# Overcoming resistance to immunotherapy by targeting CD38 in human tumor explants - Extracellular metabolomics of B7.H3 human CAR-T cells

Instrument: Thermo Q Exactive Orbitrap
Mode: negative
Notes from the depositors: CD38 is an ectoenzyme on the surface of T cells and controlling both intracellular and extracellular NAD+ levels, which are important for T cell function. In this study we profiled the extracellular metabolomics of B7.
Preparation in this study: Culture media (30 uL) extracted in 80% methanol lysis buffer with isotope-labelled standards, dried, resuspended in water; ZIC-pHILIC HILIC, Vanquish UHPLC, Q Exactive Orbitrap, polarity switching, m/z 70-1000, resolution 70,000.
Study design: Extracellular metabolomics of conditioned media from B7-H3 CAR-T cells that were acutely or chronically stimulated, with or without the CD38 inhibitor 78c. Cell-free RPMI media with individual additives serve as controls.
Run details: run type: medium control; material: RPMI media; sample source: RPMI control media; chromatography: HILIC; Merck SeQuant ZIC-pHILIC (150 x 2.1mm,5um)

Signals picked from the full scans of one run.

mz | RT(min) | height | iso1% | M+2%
177.022 | 3.77 | 1.3e6 | 11 | 5
248.997 | 3.77 | 6.7e5 | 12 | -
126.056 | 3.77 | 5.2e5 | - | -
359.042 | 3.77 | 4.1e5 | - | -
122.061 | 3.77 | 3.6e5 | - | -
306.078 | 3.77 | 3.3e5 | - | -
178.047 | 3.79 | 1.9e6 | 18 | -
204.033 | 3.79 | 1.9e6 | 9 | -
73.029 | 3.79 | 8.0e5 | - | -
247.045 | 3.79 | 5.2e5 | - | -
83.014 | 3.79 | 3.0e5 | - | -
154.014 | 3.81 | 7.6e5 | - | -
203.002 | 3.81 | 3.9e5 | - | -
124.004 | 3.81 | 3.2e5 | - | -
115.003 | 3.83 | 7.3e5 | - | -
357.101 | 3.85 | 2.3e6 | - | -
182.045 | 3.85 | 5.2e5 | - | -
204.051 | 3.85 | 2.6e5 | - | -
99.008 | 3.87 | 2.4e6 | 5 | -
164.035 | 3.87 | 3.1e5 | - | -
106.041 | 3.91 | 1.6e6 | - | -
107.036 | 3.91 | 9.5e5 | - | -
109.040 | 3.91 | 7.3e5 | - | -
218.066 | 3.91 | 6.6e5 | 12 | -
145.051 | 3.91 | 5.2e5 | - | -
125.035 | 3.91 | 5.1e5 | - | -
132.056 | 3.91 | 5.1e5 | - | -
163.062 | 3.91 | 4.4e5 | - | -
121.052 | 3.91 | 4.1e5 | - | -
134.036 | 3.91 | 3.7e5 | - | -
148.051 | 3.91 | 3.7e5 | - | -
122.036 | 3.91 | 3.6e5 | - | -
136.051 | 3.91 | 3.0e5 | - | -
175.062 | 3.91 | 2.4e5 | - | -
133.052 | 3.91 | 2.3e5 | - | -
118.041 | 3.91 | 2.3e5 | - | -
185.009 | 3.92 | 7.0e5 | 10 | -
131.036 | 3.92 | 4.1e5 | - | -
297.084 | 3.92 | 2.9e5 | - | -
194.049 | 3.94 | 5.9e5 | - | -
136.040 | 3.94 | 4.1e5 | - | -
188.092 | 3.94 | 3.4e5 | - | -
174.077 | 3.94 | 3.2e5 | - | -
180.030 | 3.96 | 5.3e5 | - | -
333.091 | 3.98 | 1.7e6 | 22 | -
95.980 | 3.98 | 1.1e6 | - | -
96.977 | 3.98 | 9.7e5 | - | -
157.077 | 3.98 | 7.8e5 | - | -
355.074 | 3.98 | 5.3e5 | 19 | -
248.056 | 3.98 | 3.6e5 | - | -
232.924 | 4.00 | 7.7e5 | - | -
116.050 | 4.00 | 2.6e5 | - | -
188.035 | 4.02 | 2.6e5 | - | -
277.056 | 4.02 | 2.3e5 | - | -
115.040 | 4.04 | 1.6e6 | - | -
511.131 | 4.04 | 4.5e5 | - | -
212.056 | 4.04 | 2.7e5 | - | -
276.931 | 4.04 | 2.7e5 | - | -
127.003 | 4.06 | 1.4e6 | 7 | -
258.061 | 4.06 | 2.5e5 | - | -
169.061 | 4.06 | 2.4e5 | - | -
589.161 | 4.08 | 4.7e5 | 34 | -
400.111 | 4.08 | 4.0e5 | - | -
196.025 | 4.08 | 2.9e5 | - | -
249.062 | 4.10 | 2.4e6 | 11 | -
255.062 | 4.10 | 1.9e6 | 12 | -
115.040 | 4.10 | 1.7e6 | - | -
121.040 | 4.10 | 1.2e6 | - | -
479.196 | 4.10 | 7.4e5 | - | -
186.040 | 4.10 | 6.3e5 | - | -
158.045 | 4.10 | 4.9e5 | - | -
230.066 | 4.10 | 4.2e5 | - | -
291.097 | 4.10 | 3.3e5 | - | -
349.003 | 4.10 | 2.9e5 | - | -
232.924 | 4.12 | 9.5e5 | - | -
183.077 | 4.12 | 6.1e5 | - | -
225.088 | 4.12 | 3.4e5 | - | -
194.939 | 4.12 | 2.8e5 | - | -
112.040 | 4.12 | 2.8e5 | - | -
211.061 | 4.12 | 2.7e5 | - | -
135.031 | 4.14 | 3.1e5 | - | -
253.075 | 4.14 | 2.9e5 | - | -
213.005 | 4.14 | 2.5e5 | - | -
564.111 | 4.14 | 2.5e5 | 34 | -
181.995 | 4.16 | 7.1e5 | - | -
76.970 | 4.18 | 1.7e6 | - | -
222.077 | 4.18 | 5.6e5 | 14 | -
257.981 | 4.18 | 4.3e5 | - | -
383.091 | 4.20 | 2.7e5 | - | -
95.980 | 4.21 | 1.2e6 | - | -
161.045 | 4.21 | 7.4e5 | - | -
438.133 | 4.21 | 6.6e5 | - | -
256.093 | 4.21 | 2.4e5 | - | -
469.100 | 4.23 | 7.8e5 | 22 | -
154.998 | 4.23 | 7.7e5 | - | -
306.985 | 4.23 | 6.0e5 | - | -
153.996 | 4.23 | 3.4e5 | - | -
360.156 | 4.23 | 3.3e5 | - | -
158.082 | 4.25 | 2.8e5 | - | -
607.171 | 4.27 | 1.7e6 | 33 | -
685.203 | 4.27 | 6.4e5 | 37 | -
75.009 | 4.29 | 1.8e6 | - | -
242.012 | 4.29 | 1.5e6 | - | -
257.030 | 4.29 | 6.9e5 | 13 | -
131.071 | 4.29 | 4.0e5 | - | -
285.024 | 4.31 | 1.2e6 | 14 | -
292.891 | 4.31 | 1.1e6 | - | -
291.089 | 4.31 | 1.0e6 | - | -
135.056 | 4.31 | 8.5e5 | 9 | -
241.035 | 4.31 | 6.3e5 | 16 | -
173.957 | 4.31 | 6.1e5 | - | -
464.121 | 4.31 | 3.4e5 | - | -
365.089 | 4.31 | 2.7e5 | - | -
198.040 | 4.31 | 2.6e5 | - | -
194.041 | 4.31 | 2.4e5 | - | -
396.959 | 4.33 | 5.5e5 | - | -
75.008 | 4.35 | 1.7e6 | - | -
153.990 | 4.35 | 4.6e5 | - | -
395.065 | 4.35 | 3.6e5 | - | -
389.090 | 4.37 | 1.1e6 | - | -
103.003 | 4.37 | 8.4e5 | - | -
141.067 | 4.37 | 6.7e5 | - | -
132.012 | 4.37 | 4.9e5 | - | -
224.056 | 4.37 | 2.8e5 | - | -
215.056 | 4.37 | 2.8e5 | - | -
507.073 | 4.37 | 2.4e5 | - | -
439.089 | 4.37 | 2.2e5 | - | -
463.117 | 4.39 | 1.3e6 | - | -
170.045 | 4.39 | 8.7e5 | - | -
345.065 | 4.39 | 3.9e5 | - | -
160.061 | 4.39 | 3.6e5 | - | -
351.076 | 4.39 | 2.6e5 | - | -
96.009 | 4.39 | 2.5e5 | - | -
726.197 | 4.39 | 2.2e5 | - | -
112.051 | 4.43 | 1.7e6 | - | -
455.075 | 4.43 | 3.8e5 | 31 | -
218.563 | 4.43 | 3.2e5 | - | -
188.986 | 4.43 | 3.0e5 | - | -
640.218 | 4.43 | 2.9e5 | - | -
277.017 | 4.45 | 1.4e6 | 13 | -
408.105 | 4.45 | 5.8e5 | - | -
240.085 | 4.45 | 3.6e5 | - | -
230.132 | 4.46 | 7.2e5 | - | -
289.111 | 4.46 | 4.9e5 | - | -
706.213 | 4.46 | 4.8e5 | - | -
465.180 | 4.46 | 2.9e5 | - | -
678.236 | 4.46 | 2.4e5 | 47 | -
725.194 | 4.48 | 5.6e5 | - | -
158.061 | 4.48 | 3.7e5 | - | -
164.035 | 4.48 | 2.6e5 | - | -
188.062 | 4.50 | 6.3e5 | - | -
307.088 | 4.50 | 6.3e5 | - | -
86.024 | 4.50 | 2.5e5 | - | -
157.014 | 4.50 | 2.3e5 | - | -
177.040 | 4.52 | 5.3e5 | - | -
389.058 | 4.52 | 5.2e5 | - | -
263.097 | 4.52 | 3.5e5 | - | -
232.924 | 4.54 | 1.4e6 | - | -
154.947 | 4.54 | 1.2e6 | - | -
370.868 | 4.54 | 5.0e5 | - | -
244.099 | 4.54 | 3.9e5 | - | -
292.890 | 4.54 | 3.5e5 | - | -
310.902 | 4.54 | 2.9e5 | - | -
329.093 | 4.56 | 1.0e6 | - | -
144.103 | 4.56 | 7.1e5 | - | -
211.024 | 4.56 | 6.9e5 | - | -
157.087 | 4.56 | 4.5e5 | - | -
146.082 | 4.56 | 3.9e5 | - | -
112.055 | 4.56 | 2.7e5 | - | -
128.054 | 4.56 | 2.6e5 | - | -
202.072 | 4.56 | 2.4e5 | - | -
479.159 | 4.56 | 2.3e5 | - | -
145.014 | 4.58 | 8.9e5 | - | -
219.050 | 4.58 | 3.8e5 | - | -
110.975 | 4.60 | 2.1e6 | - | -
106.041 | 4.60 | 8.5e5 | - | -
107.036 | 4.60 | 7.9e5 | - | -
148.051 | 4.60 | 5.4e5 | - | -
132.056 | 4.60 | 4.9e5 | - | -
122.036 | 4.60 | 4.3e5 | - | -
136.051 | 4.60 | 4.3e5 | - | -
145.051 | 4.60 | 3.8e5 | - | -
163.062 | 4.60 | 3.5e5 | - | -
137.035 | 4.60 | 3.4e5 | - | -
219.077 | 4.60 | 2.4e5 | - | -
307.135 | 4.62 | 5.9e5 | - | -
115.070 | 4.64 | 1.2e6 | - | -
236.092 | 4.64 | 1.2e6 | - | -
315.035 | 4.64 | 6.0e5 | 15 | -
165.040 | 4.64 | 4.9e5 | - | -
333.062 | 4.64 | 4.1e5 | - | -
218.054 | 4.64 | 2.9e5 | - | -
147.045 | 4.66 | 7.2e5 | - | -
113.048 | 4.66 | 4.6e5 | - | -
391.014 | 4.66 | 2.3e5 | - | -
85.029 | 4.68 | 1.1e6 | - | -
210.040 | 4.68 | 7.5e5 | - | -
243.051 | 4.69 | 7.6e5 | 13 | -
228.138 | 4.69 | 4.6e5 | - | -
399.023 | 4.69 | 3.8e5 | - | -
288.044 | 4.69 | 3.8e5 | - | -
166.050 | 4.69 | 2.9e5 | - | -
221.030 | 4.71 | 1.0e6 | 10 | -
463.084 | 4.71 | 8.3e5 | 25 | -
628.182 | 4.71 | 7.2e5 | 26 | -
509.077 | 4.71 | 6.8e5 | - | -
99.009 | 4.71 | 6.2e5 | - | -
499.138 | 4.71 | 5.7e5 | - | -
477.051 | 4.71 | 3.6e5 | - | -
641.154 | 4.71 | 3.4e5 | - | -
174.056 | 4.71 | 3.0e5 | - | -
240.051 | 4.71 | 2.4e5 | - | -
221.066 | 4.73 | 1.2e6 | 14 | -
274.127 | 4.73 | 8.1e5 | - | -
117.055 | 4.73 | 7.8e5 | - | -
80.012 | 4.73 | 4.9e5 | - | -
227.019 | 4.73 | 4.7e5 | - | -
155.002 | 4.73 | 3.6e5 | - | -
151.003 | 4.73 | 3.1e5 | - | -
149.045 | 4.73 | 2.6e5 | - | -
164.063 | 4.75 | 9.4e5 | - | -
220.107 | 4.75 | 3.6e5 | - | -
261.041 | 4.77 | 3.5e5 | - | -
305.068 | 4.77 | 3.4e5 | - | -
183.006 | 4.77 | 2.3e5 | - | -
541.112 | 4.79 | 1.2e6 | 29 | -
161.009 | 4.79 | 4.2e5 | - | -
312.108 | 4.79 | 4.1e5 | - | -
150.056 | 4.79 | 4.0e5 | - | -
164.061 | 4.79 | 2.8e5 | - | -
437.213 | 4.79 | 2.6e5 | - | -
117.019 | 4.81 | 1.2e6 | - | -
570.212 | 4.81 | 1.2e6 | 43 | -
189.004 | 4.81 | 1.1e6 | - | -
573.139 | 4.81 | 9.8e5 | 34 | -
169.061 | 4.81 | 5.0e5 | - | -
103.999 | 4.81 | 3.5e5 | - | -
169.014 | 4.81 | 3.2e5 | - | -
269.030 | 4.81 | 3.0e5 | - | -
215.019 | 4.81 | 2.8e5 | - | -
125.024 | 4.81 | 2.7e5 | - | -
164.017 | 4.81 | 2.6e5 | - | -
465.099 | 4.81 | 2.4e5 | - | -
164.079 | 4.83 | 1.8e6 | - | -
640.154 | 4.83 | 1.3e6 | - | -
333.091 | 4.83 | 1.2e6 | - | -
192.066 | 4.83 | 1.1e6 | - | -
232.924 | 4.83 | 1.1e6 | - | -
322.076 | 4.83 | 8.8e5 | - | -
178.050 | 4.83 | 8.6e5 | - | -
121.052 | 4.83 | 6.7e5 | - | -
281.098 | 4.83 | 5.6e5 | - | -
233.092 | 4.83 | 5.6e5 | - | -
115.003 | 4.83 | 5.5e5 | - | -
144.030 | 4.83 | 5.2e5 | - | -
175.061 | 4.83 | 4.1e5 | - | -
312.094 | 4.83 | 4.0e5 | - | -
76.779 | 4.83 | 3.9e5 | - | -
176.028 | 4.83 | 3.3e5 | - | -
310.902 | 4.83 | 3.2e5 | - | -
747.176 | 4.83 | 2.6e5 | - | -
154.062 | 4.83 | 2.6e5 | - | -
223.008 | 4.83 | 2.5e5 | - | -
546.153 | 4.85 | 9.9e5 | - | -
265.074 | 4.85 | 8.7e5 | - | -
71.014 | 4.85 | 8.0e5 | - | -
87.008 | 4.85 | 7.4e5 | - | -
454.065 | 4.85 | 6.9e5 | - | -
659.222 | 4.85 | 4.7e5 | 44 | -
277.056 | 4.85 | 3.4e5 | - | -
321.080 | 4.85 | 3.2e5 | - | -
307.093 | 4.87 | 1.3e6 | - | -
408.140 | 4.87 | 8.5e5 | - | -
204.064 | 4.87 | 8.5e5 | - | -
258.007 | 4.87 | 6.6e5 | - | -
83.014 | 4.87 | 6.1e5 | - | -
156.075 | 4.87 | 5.1e5 | - | -
244.065 | 4.87 | 4.5e5 | - | -
258.076 | 4.87 | 3.9e5 | - | -
78.137 | 4.87 | 3.8e5 | - | -
451.026 | 4.87 | 3.1e5 | - | -
78.136 | 4.87 | 3.1e5 | - | -
351.132 | 4.87 | 3.0e5 | - | -
273.072 | 4.87 | 2.6e5 | - | -
307.256 | 4.87 | 2.3e5 | - | -
173.095 | 4.89 | 1.5e6 | - | -
165.068 | 4.89 | 8.2e5 | - | -
306.057 | 4.89 | 5.5e5 | - | -
164.065 | 4.90 | 1.5e6 | - | -
307.126 | 4.90 | 1.0e6 | - | -
644.250 | 4.90 | 9.0e5 | - | -
171.029 | 4.90 | 5.9e5 | - | -
141.019 | 4.90 | 4.6e5 | - | -
138.075 | 4.90 | 2.4e5 | - | -
595.171 | 4.92 | 2.5e6 | 29 | -
353.048 | 4.92 | 1.9e6 | - | -
107.036 | 4.92 | 1.9e6 | - | -
393.112 | 4.92 | 1.1e6 | 22 | -
192.048 | 4.92 | 8.8e5 | 12 | -
132.056 | 4.92 | 7.5e5 | - | -
106.041 | 4.92 | 7.4e5 | - | -
148.051 | 4.92 | 6.7e5 | - | -
122.036 | 4.92 | 6.4e5 | - | -
173.009 | 4.92 | 6.1e5 | - | -
145.051 | 4.92 | 6.1e5 | - | -
131.036 | 4.92 | 5.0e5 | - | -
136.051 | 4.92 | 4.3e5 | - | -
208.061 | 4.92 | 3.9e5 | - | -
279.038 | 4.92 | 3.8e5 | - | -
139.051 | 4.92 | 3.6e5 | - | -
164.014 | 4.92 | 3.5e5 | - | -
134.036 | 4.92 | 3.3e5 | - | -
118.041 | 4.92 | 3.3e5 | - | -
157.051 | 4.92 | 2.8e5 | - | -
547.156 | 4.92 | 2.7e5 | - | -
306.966 | 4.92 | 2.4e5 | - | -
218.117 | 4.92 | 2.3e5 | - | -
162.067 | 4.92 | 2.3e5 | - | -
189.077 | 4.92 | 2.3e5 | - | -
118.066 | 4.92 | 2.3e5 | - | -
258.061 | 4.94 | 1.4e6 | - | -
265.043 | 4.94 | 5.4e5 | - | -
266.118 | 4.94 | 5.1e5 | - | -
229.035 | 4.94 | 4.5e5 | - | -
305.096 | 4.94 | 3.5e5 | - | -
414.097 | 4.94 | 3.5e5 | - | -
323.139 | 4.94 | 3.0e5 | - | -
119.035 | 4.94 | 2.8e5 | - | -
116.959 | 4.94 | 2.4e5 | - | -
197.009 | 4.96 | 7.7e5 | - | -
253.075 | 4.96 | 5.3e5 | - | -
745.223 | 4.96 | 3.3e5 | - | -
525.117 | 4.96 | 3.3e5 | - | -
271.045 | 4.96 | 3.2e5 | - | -
520.121 | 4.96 | 2.8e5 | - | -
112.040 | 4.96 | 2.5e5 | - | -
164.047 | 4.96 | 2.4e5 | - | -
410.087 | 4.98 | 7.1e5 | - | -
190.017 | 4.98 | 3.8e5 | - | -
317.050 | 4.98 | 3.7e5 | - | -
330.063 | 5.00 | 2.8e5 | - | -
245.077 | 5.02 | 1.6e6 | - | -
244.118 | 5.02 | 3.3e5 | - | -
153.019 | 5.02 | 2.9e5 | - | -
645.253 | 5.02 | 2.6e5 | - | -
142.051 | 5.04 | 1.2e6 | - | -
519.129 | 5.04 | 7.1e5 | - | -
162.056 | 5.04 | 3.7e5 | - | -
88.040 | 5.06 | 2.5e5 | - | -
435.063 | 5.08 | 5.7e5 | - | -
130.051 | 5.08 | 5.1e5 | - | -
203.111 | 5.08 | 3.6e5 | - | -
232.118 | 5.08 | 3.0e5 | - | -
353.049 | 5.12 | 1.5e6 | - | -
172.097 | 5.12 | 3.3e5 | - | -
135.045 | 5.12 | 3.0e5 | - | -
214.108 | 5.12 | 2.8e5 | - | -
107.036 | 5.13 | 1.8e6 | - | -
188.986 | 5.13 | 1.3e6 | - | -
178.050 | 5.13 | 4.7e5 | - | -
102.056 | 5.13 | 2.8e5 | - | -
396.113 | 5.13 | 2.7e5 | - | -
196.028 | 5.15 | 8.0e5 | - | -
135.066 | 5.15 | 2.4e5 | - | -
241.035 | 5.17 | 5.4e5 | - | -
525.066 | 5.17 | 4.9e5 | 31 | -
103.040 | 5.19 | 1.9e6 | - | -
187.108 | 5.19 | 3.8e5 | - | -
82.954 | 5.19 | 3.1e5 | - | -
166.054 | 5.21 | 2.5e6 | - | -
132.056 | 5.21 | 2.5e6 | - | -
145.052 | 5.21 | 2.2e6 | - | -
121.052 | 5.21 | 2.0e6 | - | -
122.036 | 5.21 | 1.7e6 | - | -
148.051 | 5.21 | 1.7e6 | - | -
232.924 | 5.21 | 1.4e6 | - | -
323.106 | 5.21 | 1.3e6 | - | -
131.036 | 5.21 | 1.3e6 | - | -
171.067 | 5.21 | 1.1e6 | - | -
133.051 | 5.21 | 1.1e6 | - | -
134.036 | 5.21 | 1.1e6 | - | -
109.040 | 5.21 | 1.0e6 | - | -
175.062 | 5.21 | 9.4e5 | - | -
136.051 | 5.21 | 9.2e5 | - | -
178.051 | 5.21 | 7.9e5 | - | -
224.090 | 5.21 | 7.8e5 | - | -
119.025 | 5.21 | 7.7e5 | - | -
120.056 | 5.21 | 7.3e5 | - | -
305.096 | 5.21 | 7.2e5 | - | -
147.067 | 5.21 | 6.6e5 | - | -
226.083 | 5.21 | 6.1e5 | - | -
161.045 | 5.21 | 6.0e5 | - | -
187.062 | 5.21 | 5.4e5 | - | -
135.056 | 5.21 | 5.1e5 | - | -
198.078 | 5.21 | 5.0e5 | - | -
172.062 | 5.21 | 4.7e5 | - | -
261.106 | 5.21 | 4.3e5 | - | -
420.167 | 5.21 | 4.2e5 | - | -
162.960 | 5.21 | 4.1e5 | - | -
214.073 | 5.21 | 4.0e5 | - | -
